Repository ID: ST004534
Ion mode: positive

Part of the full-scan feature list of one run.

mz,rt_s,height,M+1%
745.076,91,2.1e5,-
783.570,93,4.6e6,-
795.605,93,3.5e6,-
785.651,93,2.0e6,-
750.510,94,2.0e6,-
774.661,94,1.7e6,-
792.584,94,1.4e6,-
789.676,94,1.4e6,-
769.631,94,1.2e6,-
783.643,94,8.0e5,-
798.305,94,6.7e5,-
755.575,94,4.9e5,-
769.591,94,3.3e6,-
777.620,94,3.2e6,-
773.528,94,2.8e6,-
793.496,94,2.7e6,-
764.567,94,1.9e6,-
766.690,94,1.4e6,-
791.577,94,1.2e6,-
776.432,94,1.0e6,-
757.626,94,6.8e5,-
782.632,94,6.4e5,-
757.592,94,6.2e5,-
787.666,95,5.3e6,-
771.605,95,2.9e6,-
794.722,95,2.8e6,-
797.666,95,2.6e6,64
760.637,95,2.1e6,-
771.647,95,2.1e6,-
779.618,95,1.1e6,53
755.617,95,7.2e5,-
770.503,95,6.3e5,-
754.593,96,1.1e6,-
791.342,97,1.2e6,-
767.483,97,8.3e5,-
767.443,97,5.9e5,-
794.599,97,1.2e6,-
751.517,97,1.0e6,-
793.710,97,8.7e5,-
776.655,97,5.9e5,-
756.449,98,1.5e6,-
768.705,98,1.3e6,-
787.488,99,2.0e6,-
762.691,99,1.3e6,-
756.587,99,8.9e5,-
778.622,99,8.5e5,-
792.347,99,5.7e5,-
799.598,99,4.9e5,-
799.677,99,3.0e6,-
766.438,99,6.3e5,-
787.419,99,5.9e5,-
796.610,100,1.7e6,-
793.592,100,1.5e6,-
794.499,100,1.3e6,57
750.588,100,6.0e5,-
757.625,100,4.7e5,-
789.616,101,9.7e6,-
776.617,101,6.4e6,-
759.635,101,4.6e6,-
790.689,101,2.4e6,55
774.527,101,9.6e5,-
766.485,101,9.0e5,-
798.538,101,9.0e5,-
767.694,101,6.3e5,-
834.592,103,1.1e6,-
835.756,103,9.2e5,-
837.768,104,1.2e6,-
829.672,104,7.2e5,-
807.644,104,6.7e5,-
815.576,104,6.2e5,-
806.639,104,3.8e5,-
815.520,104,3.4e5,-
842.545,104,3.2e5,-
832.577,105,1.1e6,-
835.668,106,2.5e6,55
846.279,106,6.8e5,-
806.721,106,6.2e5,-
814.572,106,3.7e5,-
810.704,106,3.4e5,-
848.688,106,4.8e6,-
811.599,106,4.7e6,-
838.780,106,7.3e5,-
838.599,106,6.1e5,-
803.393,106,3.7e5,-
831.484,106,3.6e5,-
807.570,107,2.3e6,-
843.608,107,9.9e5,-
840.563,107,3.9e5,-
825.558,108,4.6e6,-
831.687,108,1.2e6,-
833.625,108,1.1e6,-
818.593,108,1.1e6,-
809.474,108,1.1e6,42
825.653,108,1.0e6,-
804.706,108,7.6e5,-
830.680,108,5.8e5,-
807.725,108,3.7e5,-
846.668,109,2.0e6,-
802.596,109,5.4e5,-
827.572,109,9.7e5,65
815.647,110,2.5e6,-
812.272,110,2.0e6,33
821.527,110,6.3e5,-
823.542,110,5.7e5,-
803.560,110,5.6e5,-
811.756,110,3.4e5,-
800.555,111,1.2e7,-
839.654,111,5.5e6,54
806.566,111,4.8e6,-
835.585,111,2.9e6,-
805.558,111,9.5e5,-
831.610,111,6.5e5,-
856.699,116,1.8e6,-
880.698,116,1.3e6,-
856.653,116,8.7e5,-
864.715,117,1.3e6,-
854.806,118,9.7e5,-
854.683,119,1.3e6,-
851.622,119,1.2e6,-
896.292,120,1.2e6,-
866.807,120,9.4e5,-
853.805,121,2.6e6,-
931.852,123,4.2e5,-
910.385,123,4.1e5,-
907.561,124,2.1e5,-
912.717,125,7.6e5,-
937.498,125,1.6e5,33
906.979,125,1.3e5,-
910.449,126,3.0e5,-
936.883,126,7.3e4,-
940.721,126,8.2e5,-
925.807,126,3.6e5,-
903.548,126,1.2e5,-
930.548,127,1.6e5,-
918.026,127,1.2e5,126
917.366,127,1.0e5,-
931.515,127,7.6e4,-
921.552,127,7.5e4,-
900.556,127,7.5e4,-
915.347,127,5.9e4,-
927.788,128,3.8e5,-
921.450,128,1.8e5,38
937.419,128,9.1e4,-
906.256,128,8.6e4,-
940.039,128,7.6e4,-
925.196,128,7.2e4,-
900.617,129,1.7e5,-
921.004,129,9.2e4,-
905.505,129,1.3e5,-
917.540,129,1.1e5,-
928.490,129,9.4e4,-
922.788,130,4.8e5,-
922.561,130,2.0e5,70
907.519,130,1.2e5,252
941.541,130,1.2e5,-
933.563,130,1.1e5,-
931.367,130,7.4e4,-
903.530,131,1.9e5,-
904.536,131,1.8e5,-
948.888,131,1.0e5,-
926.427,131,9.8e4,-
907.260,131,8.1e4,-
940.542,131,1.0e5,-
921.540,131,9.6e4,-
911.392,131,6.1e4,-
994.776,135,3.0e5,-
988.814,135,2.7e5,-
961.785,135,2.2e5,-
966.573,136,1.6e5,-
995.668,138,1.2e5,-
958.697,139,1.1e6,-
991.824,139,1.6e5,-
979.739,139,2.7e5,-
988.761,139,1.6e5,-
961.555,139,8.9e4,-
996.725,139,7.7e4,-
953.652,140,4.8e5,-
958.767,140,1.4e5,-
999.685,140,8.6e4,-
971.568,140,8.6e4,-
1017.704,144,2.3e5,-
1005.651,144,3.1e4,-
1014.251,146,2.2e4,-
1006.577,147,3.6e4,-
1004.078,147,2.0e4,-
1018.838,147,7.6e4,-
1004.209,147,3.2e4,-
1014.545,147,2.3e4,-
1020.945,147,2.3e4,-
1002.730,148,1.3e5,-
1005.702,148,1.9e4,-
1015.918,149,2.0e4,-
1011.710,149,7.2e4,-
1031.897,149,2.2e4,-
1035.754,150,1.8e5,-
1027.553,150,8.8e4,-
1025.711,150,6.6e4,71
1007.660,150,3.1e4,-
1001.565,150,2.9e4,-
1003.765,151,1.2e5,-
